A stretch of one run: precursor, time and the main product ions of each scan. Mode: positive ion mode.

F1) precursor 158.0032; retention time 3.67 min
mz: 125.0025, int: 999; mz: 106.9920, int: 464; mz: 97.0076, int: 430; mz: 78.9972, int: 109; mz: 148.0185, int: 22; mz: 158.0030, int: 21

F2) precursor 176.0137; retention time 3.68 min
mz: 125.0026, int: 999; mz: 106.9920, int: 392; mz: 97.0077, int: 258; mz: 158.0031, int: 239; mz: 176.0135, int: 157; mz: 148.0186, int: 68; mz: 166.0293, int: 57; mz: 78.9972, int: 45; mz: 130.0079, int: 24

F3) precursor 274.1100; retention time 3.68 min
mz: 182.9902, int: 999; mz: 166.9953, int: 870; mz: 251.0890, int: 789; mz: 173.0059, int: 275; mz: 168.9746, int: 149; mz: 154.9954, int: 37; mz: 208.9542, int: 29

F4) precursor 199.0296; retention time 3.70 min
mz: 125.0026, int: 999; mz: 158.0030, int: 470; mz: 106.9920, int: 449; mz: 176.0135, int: 298; mz: 97.0077, int: 179; mz: 78.9972, int: 42; mz: 148.0185, int: 27

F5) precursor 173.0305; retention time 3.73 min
mz: 150.0143, int: 999; mz: 122.0193, int: 650; mz: 132.0036, int: 212; mz: 99.0033, int: 114; mz: 173.0302, int: 25; mz: 97.0077, int: 24

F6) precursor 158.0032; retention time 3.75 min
mz: 125.0025, int: 999; mz: 106.9920, int: 462; mz: 97.0077, int: 426; mz: 78.9972, int: 109; mz: 148.0186, int: 24; mz: 158.0030, int: 20

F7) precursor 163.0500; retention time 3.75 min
mz: 140.0300, int: 999; mz: 163.0461, int: 546; mz: 122.0194, int: 129; mz: 139.9836, int: 84; mz: 138.0344, int: 80; mz: 116.9665, int: 40; mz: 97.0079, int: 26

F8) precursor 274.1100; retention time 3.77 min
mz: 182.9903, int: 999; mz: 166.9953, int: 963; mz: 251.0891, int: 768; mz: 173.0059, int: 295; mz: 168.9744, int: 122; mz: 154.9952, int: 40; mz: 174.9852, int: 30; mz: 206.0063, int: 27

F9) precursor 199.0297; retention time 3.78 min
mz: 125.0026, int: 999; mz: 158.0031, int: 466; mz: 106.9920, int: 435; mz: 176.0136, int: 287; mz: 97.0077, int: 180; mz: 78.9973, int: 45; mz: 148.0187, int: 27

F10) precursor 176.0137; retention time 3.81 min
mz: 125.0027, int: 999; mz: 106.9921, int: 398; mz: 97.0078, int: 255; mz: 158.0031, int: 239; mz: 176.0137, int: 165; mz: 148.0187, int: 70; mz: 166.0293, int: 67; mz: 78.9973, int: 46; mz: 130.0080, int: 26

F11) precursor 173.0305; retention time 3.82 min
mz: 150.0143, int: 999; mz: 122.0193, int: 649; mz: 132.0036, int: 216; mz: 99.0033, int: 109; mz: 173.0302, int: 28; mz: 97.0077, int: 23

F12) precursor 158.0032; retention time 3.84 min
mz: 125.0025, int: 999; mz: 106.9919, int: 466; mz: 97.0076, int: 420; mz: 78.9972, int: 109; mz: 148.0186, int: 23; mz: 158.0030, int: 21

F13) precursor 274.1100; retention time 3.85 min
mz: 182.9903, int: 999; mz: 166.9953, int: 966; mz: 251.0891, int: 803; mz: 173.0058, int: 298; mz: 168.9747, int: 120; mz: 174.9853, int: 34; mz: 154.9951, int: 31; mz: 208.9554, int: 24; mz: 206.0070, int: 23; mz: 190.0116, int: 23

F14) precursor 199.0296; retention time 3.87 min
mz: 125.0025, int: 999; mz: 158.0030, int: 497; mz: 106.9920, int: 439; mz: 176.0135, int: 309; mz: 97.0077, int: 181; mz: 78.9972, int: 44; mz: 148.0186, int: 28

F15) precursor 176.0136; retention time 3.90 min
mz: 125.0026, int: 999; mz: 106.9920, int: 392; mz: 97.0077, int: 255; mz: 158.0031, int: 232; mz: 176.0136, int: 155; mz: 148.0186, int: 72; mz: 166.0292, int: 66; mz: 78.9973, int: 48; mz: 130.0080, int: 23

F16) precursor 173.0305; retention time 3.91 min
mz: 150.0143, int: 999; mz: 122.0193, int: 658; mz: 132.0036, int: 212; mz: 99.0033, int: 112; mz: 173.0302, int: 26; mz: 97.0077, int: 23

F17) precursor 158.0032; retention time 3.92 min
mz: 125.0025, int: 999; mz: 106.9920, int: 466; mz: 97.0077, int: 434; mz: 78.9972, int: 114; mz: 148.0185, int: 24; mz: 158.0030, int: 21

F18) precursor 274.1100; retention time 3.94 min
mz: 182.9903, int: 999; mz: 166.9954, int: 954; mz: 251.0892, int: 760; mz: 173.0061, int: 263; mz: 168.9747, int: 138; mz: 154.9955, int: 40; mz: 190.0117, int: 26; mz: 174.9857, int: 21

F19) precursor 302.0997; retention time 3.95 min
mz: 279.0838, int: 999; mz: 182.9903, int: 582; mz: 194.9903, int: 519; mz: 176.9794, int: 47; mz: 166.9956, int: 40; mz: 184.9691, int: 27

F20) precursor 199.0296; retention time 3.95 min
mz: 125.0026, int: 999; mz: 158.0031, int: 479; mz: 106.9920, int: 451; mz: 176.0135, int: 297; mz: 97.0077, int: 184; mz: 78.9972, int: 48; mz: 148.0186, int: 29

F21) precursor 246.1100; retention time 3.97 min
mz: 173.0059, int: 999; mz: 241.1049, int: 432; mz: 154.9952, int: 149; mz: 174.9852, int: 84; mz: 157.0105, int: 76; mz: 158.9901, int: 59; mz: 223.0941, int: 43; mz: 241.1285, int: 20

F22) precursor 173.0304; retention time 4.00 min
mz: 150.0143, int: 999; mz: 122.0193, int: 637; mz: 132.0036, int: 210; mz: 99.0033, int: 111; mz: 173.0302, int: 27; mz: 97.0077, int: 23

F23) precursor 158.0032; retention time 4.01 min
mz: 125.0025, int: 999; mz: 106.9920, int: 456; mz: 97.0077, int: 413; mz: 78.9972, int: 111; mz: 148.0186, int: 23; mz: 158.0030, int: 21

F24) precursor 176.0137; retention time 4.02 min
mz: 125.0027, int: 999; mz: 106.9921, int: 390; mz: 97.0078, int: 260; mz: 158.0031, int: 231; mz: 176.0136, int: 156; mz: 148.0186, int: 81; mz: 166.0293, int: 77; mz: 78.9973, int: 50; mz: 130.0080, int: 23

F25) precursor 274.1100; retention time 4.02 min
mz: 182.9903, int: 999; mz: 166.9954, int: 968; mz: 251.0892, int: 822; mz: 173.0059, int: 295; mz: 168.9747, int: 137; mz: 154.9952, int: 39; mz: 174.9853, int: 26; mz: 206.0063, int: 24

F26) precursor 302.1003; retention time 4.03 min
mz: 279.0838, int: 999; mz: 182.9902, int: 636; mz: 194.9902, int: 583; mz: 176.9801, int: 46; mz: 166.9953, int: 38; mz: 184.9696, int: 35; mz: 173.0056, int: 32; mz: 261.0739, int: 31; mz: 302.1001, int: 30; mz: 296.9522, int: 26

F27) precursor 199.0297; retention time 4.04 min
mz: 125.0025, int: 999; mz: 158.0030, int: 481; mz: 106.9920, int: 438; mz: 176.0135, int: 300; mz: 97.0077, int: 178; mz: 78.9972, int: 43; mz: 148.0186, int: 28

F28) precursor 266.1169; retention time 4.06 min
mz: 175.0016, int: 999; mz: 266.1168, int: 573; mz: 243.1007, int: 539; mz: 196.9619, int: 448; mz: 214.9726, int: 433; mz: 224.9567, int: 238; mz: 242.9675, int: 211; mz: 193.0121, int: 151; mz: 198.0175, int: 103; mz: 156.9907, int: 75; mz: 248.1066, int: 64; mz: 222.9612, int: 43; mz: 176.9810, int: 41; mz: 182.0226, int: 41; mz: 225.0908, int: 37; mz: 186.9779, int: 32

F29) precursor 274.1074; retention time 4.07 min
mz: 182.9902, int: 999; mz: 166.9954, int: 941; mz: 251.0899, int: 811; mz: 168.9911, int: 312; mz: 173.0060, int: 269; mz: 184.9858, int: 150; mz: 168.9747, int: 139; mz: 251.0692, int: 84; mz: 274.1069, int: 70; mz: 175.0017, int: 68; mz: 154.9957, int: 35; mz: 174.9850, int: 28; mz: 206.0067, int: 24; mz: 269.0997, int: 20; mz: 170.9704, int: 20

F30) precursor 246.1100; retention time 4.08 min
mz: 173.0060, int: 999; mz: 241.1051, int: 394; mz: 175.0013, int: 366; mz: 154.9953, int: 138; mz: 241.0844, int: 89; mz: 174.9854, int: 69; mz: 157.0114, int: 53; mz: 193.0122, int: 47; mz: 158.9904, int: 46; mz: 223.0948, int: 36; mz: 198.0178, int: 34; mz: 222.9609, int: 30

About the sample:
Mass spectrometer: Q-Exactive
Run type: blank
Title: Pseudonitzschia Metabolomes
Accession: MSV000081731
